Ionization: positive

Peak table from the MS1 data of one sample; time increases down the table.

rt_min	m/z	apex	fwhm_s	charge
17.88	124.956	3.8e1	11	-
17.89	121.959	1.4e2	9	-
17.89	156.968	8.2e1	10	-
17.89	312.886	6.4e1	4	-
17.89	402.772	3.9e1	5	-
17.89	316.876	3.8e1	5	-
17.89	309.867	3.7e1	7	-
17.89	109.020	3.6e1	14	-
17.90	171.990	1.2e2	12	-
17.90	271.873	7.5e1	5	-
17.90	102.013	6.0e1	12	-
17.90	143.039	3.9e1	11	-
17.91	303.876	1.5e2	8	-
17.91	105.962	8.4e1	11	-
17.91	305.874	8.0e1	8	-
17.91	152.955	6.2e1	9	-
17.91	138.995	4.7e1	8	-
17.91	512.810	4.6e1	5	-
17.91	400.765	3.4e1	3	-
17.92	307.869	6.8e1	7	-
17.92	449.789	4.3e1	5	-
17.92	480.700	3.5e1	2	-
17.92	375.782	3.4e1	6	-
17.93	169.977	1.1e2	15	-
17.93	276.892	5.7e1	10	-
17.93	301.882	5.5e1	3	-
17.93	371.791	5.1e1	4	-
17.93	176.973	4.8e1	10	-
17.93	199.986	4.4e1	10	-
17.93	416.778	3.4e1	9	-
17.94	453.773	6.9e1	13	-
17.94	152.998	4.8e1	8	-
17.94	200.992	4.3e1	3	-
17.94	127.966	3.5e1	10	-
17.94	275.885	9.3e1	6	-
17.94	126.962	5.3e1	16	-
17.95	147.968	9.7e1	14	-
17.95	254.855	9.6e1	16	-
17.95	110.519	6.5e1	8	-
17.95	267.883	3.3e1	8	-
